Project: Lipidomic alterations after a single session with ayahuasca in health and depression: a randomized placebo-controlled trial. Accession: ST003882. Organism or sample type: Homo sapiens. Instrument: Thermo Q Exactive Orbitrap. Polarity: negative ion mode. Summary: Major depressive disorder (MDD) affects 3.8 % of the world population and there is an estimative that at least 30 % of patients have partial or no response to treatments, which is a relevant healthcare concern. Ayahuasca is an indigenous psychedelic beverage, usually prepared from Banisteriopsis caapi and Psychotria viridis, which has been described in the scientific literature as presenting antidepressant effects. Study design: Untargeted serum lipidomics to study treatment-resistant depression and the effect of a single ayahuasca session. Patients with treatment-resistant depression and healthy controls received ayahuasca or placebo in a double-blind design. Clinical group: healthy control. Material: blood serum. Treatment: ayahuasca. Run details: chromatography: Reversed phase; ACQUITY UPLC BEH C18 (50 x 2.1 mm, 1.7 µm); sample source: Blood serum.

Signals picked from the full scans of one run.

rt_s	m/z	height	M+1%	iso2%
115	364.9782	1.7e5	-	-
115	317.1603	1.7e5	-	-
115	656.9971	1.6e5	-	-
115	275.1655	1.3e5	-	-
115	508.9361	1.2e5	-	-
115	282.9757	1.2e5	-	-
115	415.2335	1.0e5	-	-
115	389.1818	8.4e4	-	-
115	249.1496	8.3e4	-	-
115	294.1792	8.0e4	-	-
115	155.0326	7.7e4	-	-
116	463.0122	4.9e5	-	-
116	194.9398	2.1e5	-	-
116	649.0094	1.7e5	-	-
116	178.9631	1.6e5	-	-
116	171.0276	1.1e5	-	-
116	194.9887	9.9e4	-	-
116	578.8386	9.8e4	-	-
116	456.9230	9.8e4	-	-
116	446.9541	9.7e4	-	-
116	374.9200	9.0e4	-	-
116	183.0046	8.7e4	-	-
116	322.9483	8.5e4	-	-
116	401.2178	8.1e4	-	-
116	225.1124	7.6e4	-	-
117	300.2544	2.4e5	-	-
117	496.8901	2.1e5	-	-
117	314.9822	1.7e5	-	-
117	660.8416	1.1e5	-	-
117	127.0765	9.3e4	-	-
117	357.1919	8.9e4	-	-
117	518.8717	8.3e4	-	-
117	375.1661	8.2e4	-	-
117	344.9304	1.6e5	-	-
117	616.8229	1.1e5	-	-
117	337.9645	1.1e5	-	-
117	327.0003	9.6e4	-	-
117	118.0412	9.3e4	-	-
117	243.1601	8.6e4	-	-
118	414.8870	4.8e5	-	-
118	197.9632	2.6e5	-	-
118	231.1753	2.3e5	-	-
119	144.0277	2.1e5	-	-
119	230.0280	1.5e5	-	-
119	174.0019	1.0e5	-	-
120	346.2599	9.0e4	-	-
120	415.8867	1.2e5	-	-
121	534.8205	9.7e4	-	-
121	475.8536	7.6e4	-	-
122	172.9500	9.1e4	-	-
123	286.2389	4.5e5	-	-
123	303.1449	7.6e4	-	-
126	144.0277	1.2e5	-	-
126	214.9685	7.5e4	-	-
127	435.8608	1.3e5	-	-
127	142.9097	8.6e4	-	-
127	302.2339	8.4e4	-	-
130	323.1895	1.2e5	-	-
131	309.2048	1.7e5	-	-
132	274.9718	3.6e5	-	-
133	149.0607	7.6e4	-	-
134	409.2359	1.8e5	-	-
134	172.9656	9.0e4	-	-
134	156.9515	1.1e5	-	-
134	117.0194	7.8e4	-	-
135	141.0630	1.0e5	-	-
136	140.9721	1.4e5	-	-
137	225.1132	8.8e4	-	-
138	330.9017	2.0e5	-	-
138	238.9940	1.6e5	-	-
138	162.9398	1.2e5	-	-
138	352.9380	1.0e5	-	-
139	320.9969	2.0e5	-	-
139	270.9351	1.9e5	-	-
139	412.9048	1.7e5	-	-
139	146.9602	1.4e5	-	-
139	408.8792	1.4e5	-	-
139	142.9751	1.2e5	-	-
139	329.1606	7.7e4	-	-
140	430.8606	1.3e5	-	-
140	146.9708	1.2e5	-	-
140	589.3382	1.2e5	-	-
140	175.0975	8.2e4	-	-
143	300.9121	8.8e4	-	-
144	356.9765	9.0e4	-	-
145	654.8080	9.2e4	-	-
145	172.9501	8.7e4	-	-
146	415.8867	8.0e4	-	-
147	335.2206	8.2e4	-	-
147	225.1133	7.5e4	-	-
150	141.0111	2.9e5	-	-
150	141.0628	1.1e5	-	-
151	140.9724	1.4e5	-	-
151	470.8279	9.5e4	-	-
151	117.0558	8.8e4	-	-
152	543.2842	9.3e4	-	-
153	330.9559	1.4e5	-	-
153	352.9487	1.3e5	-	-
154	436.8581	1.1e5	-	-
155	172.9499	7.9e4	-	-
156	372.8651	1.5e5	-	-
157	291.1966	1.2e5	-	-
157	248.0799	8.7e4	-	-
157	146.9604	1.1e5	-	-
157	359.1711	1.1e5	-	-
159	385.2360	1.8e5	-	-
160	434.8612	4.2e5	-	-
160	293.8911	3.8e5	-	-
161	141.0611	1.5e5	-	-
162	146.9603	1.3e5	-	-
162	508.2811	1.1e5	-	-
162	141.0261	8.8e4	-	-
162	172.9502	8.6e4	-	-
163	141.0112	2.8e5	-	-
163	327.1808	8.3e4	-	-
166	508.8125	1.5e5	-	-
166	512.8384	1.5e5	-	-
167	144.0278	9.2e4	-	-
168	572.8054	1.4e5	-	-
169	121.9441	4.0e5	-	-
169	129.0194	1.0e5	-	-
169	452.8728	8.7e4	-	-
170	494.8280	1.0e5	-	-
170	277.1661	9.0e4	-	-
172	314.8733	1.0e5	-	-
172	294.9426	8.0e4	-	-
173	141.0627	1.1e5	-	-
173	274.8793	7.9e4	-	-
174	312.8988	2.9e5	-	-
174	430.8356	1.8e5	37	-
175	141.0110	2.5e5	-	-
176	556.8564	7.7e4	-	-
177	453.1984	1.0e5	-	-
177	392.9063	3.5e5	-	-
177	146.9600	1.2e5	-	-
178	294.8883	2.8e5	-	-
178	376.8912	1.1e5	-	-
178	157.0505	9.0e4	-	-
178	161.0456	8.6e4	-	-
179	293.9454	1.1e5	-	-
179	334.9928	9.4e4	-	-
180	141.0112	2.6e5	-	-
180	375.8940	1.7e5	-	-
180	349.1870	1.2e5	-	-
180	392.3017	1.0e5	-	-
180	387.2026	8.6e4	-	-
180	136.9360	7.6e4	-	-
183	524.2783	1.1e5	-	-
183	165.0192	8.0e4	-	-
184	311.9016	4.1e5	-	-
185	140.9734	1.0e5	-	-
185	172.9501	8.1e4	-	-
186	329.2485	2.3e5	32	-
186	246.9942	8.4e4	-	-
186	401.2179	7.8e4	-	-
186	376.9438	7.8e4	-	-
187	217.0886	7.5e4	-	-
188	337.1427	3.4e5	21	39
188	347.1715	3.1e5	23	-
188	278.0006	2.8e5	-	-
191	146.9600	1.4e5	-	-
191	173.0454	8.3e4	-	-
191	131.0614	7.6e4	-	-
192	355.0105	1.1e5	-	-
193	221.0666	7.6e4	-	-
194	216.9163	1.1e5	-	-
194	500.2784	1.0e5	-	-
194	550.8398	8.3e4	-	-
197	140.9719	1.3e5	-	-
197	412.9502	1.1e5	-	-
197	146.9600	1.4e5	-	-
197	448.8462	1.3e5	-	-
197	472.9169	8.7e4	-	-
198	290.9059	1.1e5	-	-
199	217.0878	1.8e5	-	-
199	408.8696	1.6e5	-	-
200	469.8853	2.7e5	-	-
200	125.8999	1.1e5	-	-
200	216.9858	9.8e4	-	-
200	267.2330	2.3e5	-	-
200	434.9319	1.2e5	-	-
200	123.0564	8.0e4	-	-
201	390.9138	2.5e5	-	-
201	186.1135	1.0e5	-	-
201	510.9177	8.6e4	-	-
202	218.9991	4.9e5	-	-
202	467.3120	1.8e5	-	-
202	433.9551	1.4e5	-	-
202	364.9281	1.1e5	-	-
202	141.0617	1.1e5	-	-
203	194.9557	2.5e5	-	-
203	353.9291	7.8e4	-	-
203	216.9919	4.8e5	-	-
203	224.9928	1.7e5	-	-
203	385.9704	1.6e5	-	-
203	490.8733	1.2e5	-	-
203	211.9315	1.2e5	-	-
203	155.1077	9.4e4	-	-
203	251.1484	8.3e4	-	-
204	216.9195	2.0e5	-	-
204	203.9908	2.0e5	-	-
204	276.9313	9.9e4	-	-
204	272.9228	8.8e4	-	-
205	216.9944	4.0e5	-	-
205	285.0261	3.2e5	-	-
205	375.9956	3.2e5	-	-
205	365.0314	2.5e5	-	-
205	532.9813	1.9e5	-	-
205	216.9885	1.9e5	-	-
205	428.9149	1.3e5	-	-
205	222.9764	1.2e5	-	-
205	221.9993	1.2e5	-	-
205	189.9795	1.2e5	-	-
205	178.9782	1.0e5	-	-
205	172.1060	7.7e4	-	-
205	255.9486	4.4e5	-	-
205	314.9156	3.5e5	-	-
205	441.0178	3.3e5	29	-
205	476.9846	2.9e5	-	-
205	336.9518	2.1e5	-	-
205	269.0131	1.7e5	-	-
205	301.0106	1.3e5	-	-
205	206.9804	1.2e5	-	-
205	171.0200	1.0e5	-	-
205	318.0367	8.2e4	-	-
205	568.9480	8.1e4	-	-
205	431.2285	7.7e4	-	-
206	343.0369	3.8e5	26	-
206	318.9950	3.7e5	21	-
206	219.9990	1.2e5	-	-
206	547.8627	1.2e5	-	-
206	271.9256	8.0e4	-	-
206	279.0391	7.9e4	-	-
207	217.0140	4.4e5	-	-
207	394.9812	3.9e5	30	-
207	217.0117	3.4e5	-	-
207	379.0037	2.8e5	33	-
207	330.8926	2.5e5	-	-
207	476.2780	1.1e5	-	-
207	171.0663	8.8e4	-	-
207	116.0798	7.8e4	-	-
208	400.9981	3.1e5	-	-
208	517.0037	2.5e5	-	-
208	344.9989	2.2e5	-	-
208	538.9980	1.9e5	-	-
208	614.9844	1.5e5	-	-
208	189.0073	1.4e5	-	-
208	194.9817	9.4e4	-	-
208	414.8727	9.4e4	-	-
208	477.9859	9.0e4	-	-
208	537.3466	8.5e4	-	-
208	501.0264	8.1e4	-	-
208	188.9718	7.8e4	-	-
208	425.0402	7.6e4	-	-
208	256.9459	4.6e5	-	-
208	360.9766	3.0e5	-	-
208	216.9887	1.9e5	-	-
208	157.0355	1.4e5	-	-
208	451.8752	1.2e5	-	-
208	315.9154	1.2e5	-	-
208	345.0344	1.0e5	-	-
208	316.9124	8.7e4	-	-
208	510.9177	7.5e4	-	-
209	361.0113	2.9e5	-	-
209	378.9850	1.3e5	-	-
209	470.8850	9.6e4	-	-
209	184.0102	9.1e4	-	-
210	176.9809	1.8e5	-	-
210	396.9823	1.2e5	-	-
210	392.8926	1.1e5	-	-
210	159.0148	9.8e4	-	-
211	346.8786	4.5e5	-	-
211	174.9924	2.6e5	-	-
211	270.8985	1.3e5	-	-
211	418.9544	9.4e4	-	-
211	274.9621	9.0e4	-	-
211	599.0065	8.1e4	-	-
211	334.8967	3.3e5	-	-
211	442.8666	2.1e5	-	-
211	393.9042	2.0e5	-	-
211	216.9888	1.7e5	-	-
211	194.9280	9.8e4	-	-
211	313.1652	9.5e4	-	-
211	519.2795	8.8e4	-	-
212	287.9115	3.7e5	-	-
212	188.0104	1.4e5	-	-
212	140.9862	1.1e5	-	-
212	229.0446	7.6e4	-	-
213	412.8948	2.2e5	-	-
213	424.8561	1.2e5	-	-
213	141.0243	1.1e5	-	-
213	523.0205	9.5e4	-	-
213	309.0318	8.7e4	-	-
213	426.8530	8.0e4	-	-
213	217.0174	1.5e5	-	-
214	149.0607	9.1e4	-	-
214	163.0764	7.8e4	-	-
214	478.9840	7.5e4	-	-
214	299.1500	7.5e4	-	-
215	366.8859	3.1e5	-	-
215	203.9827	1.1e5	-	-
215	218.9633	9.8e4	-	-
215	468.8366	9.5e4	-	-
215	212.9285	8.2e4	-	-
216	373.8975	3.1e5	-	-
216	330.9469	1.6e5	-	-
216	305.2485	2.5e5	-	-
216	237.9503	1.2e5	-	-
216	234.9287	9.7e4	-	-
216	142.9097	7.8e4	-	-
216	271.1189	7.7e4	-	-
217	467.3135	2.0e5	-	-
218	348.8755	2.1e5	22	-
218	264.9461	2.0e5	-	-
218	289.9086	1.7e5	-	-
218	146.9720	1.4e5	-	-
219	236.9531	1.5e5	-	-
219	217.0206	8.9e4	-	-
219	140.9734	9.9e4	-	-
219	118.0411	9.1e4	-	-
219	537.3465	7.9e4	-	-
221	315.9273	3.8e5	-	-
221	146.9598	1.2e5	-	-
221	141.0614	1.2e5	-	-
223	216.9166	1.5e5	-	-
223	235.9208	8.2e4	-	-
224	172.1060	7.5e4	-	-
224	268.9014	3.0e5	-	-
224	328.9589	2.8e5	-	-
225	295.9202	2.1e5	-	-
225	188.8976	2.0e5	-	-
226	543.2973	1.2e5	-	-
226	206.9805	7.7e4	-	-
227	209.9341	2.2e5	-	-
228	285.2072	7.8e4	-	-
229	155.1077	1.1e5	-	-
229	216.9202	1.0e5	-	-
229	221.0665	7.7e4	-	-
230	125.9001	8.8e4	-	-
230	568.9480	8.6e4	-	-
230	452.2941	7.8e4	-	-
231	412.8739	1.3e5	-	-
231	183.0047	9.4e4	-	-
232	140.9721	1.2e5	-	-
232	216.9888	1.5e5	-	-
232	125.9001	1.3e5	-	-
233	347.8781	1.1e5	-	-
233	299.1499	8.9e4	-	-
234	571.2111	9.5e4	-	-
234	315.2540	9.5e4	-	-
234	125.0432	8.6e4	-	-
235	397.2444	2.5e5	-	-
235	123.9020	2.5e5	-	-
235	393.2676	1.6e5	-	-
235	479.2478	9.1e4	-	-
235	131.0614	8.7e4	-	-
235	274.9623	8.0e4	-	-
235	495.2250	2.3e5	28	-
235	217.0171	1.4e5	-	-
235	399.2050	8.9e4	-	-
236	336.8936	1.5e5	-	-
236	216.9180	1.4e5	-	-
236	423.2602	1.3e5	-	-
236	661.5257	1.2e5	-	-
236	353.2093	1.0e5	-	-
236	314.8733	8.1e4	-	-
237	419.2393	2.4e5	-	-
237	429.1983	1.9e5	-	-
237	140.9128	1.2e5	-	-
237	323.2206	9.2e4	-	-
237	139.0071	8.4e4	-	-
237	161.0456	8.2e4	-	-
237	223.0279	8.0e4	-	-
237	403.1971	8.0e4	-	-
237	216.9852	7.8e4	-	-
237	215.1652	7.5e4	-	-
237	267.2330	1.4e5	-	-
237	146.9598	1.3e5	-	-
238	355.9778	4.5e5	-	-
238	365.8886	1.6e5	-	-
238	186.1136	1.1e5	-	-
238	257.1396	9.2e4	-	-
238	294.9427	8.9e4	-	-
239	113.0608	8.7e4	-	-
239	157.0505	7.9e4	-	-
240	524.3225	9.5e4	-	-
240	329.1604	8.5e4	-	-
240	129.0194	8.3e4	-	-
240	379.0037	9.0e4	-	-
240	367.8856	8.3e4	-	-
240	165.0408	7.8e4	-	-
241	444.8635	1.0e5	-	-
241	219.9991	8.4e4	-	-
241	194.9399	8.2e4	-	-
242	256.9193	1.5e5	-	-
242	375.1660	7.9e4	-	-
242	396.1458	7.9e4	-	-
242	319.0337	7.9e4	-	-
243	125.9001	1.1e5	-	-
243	436.3280	1.2e5	-	-
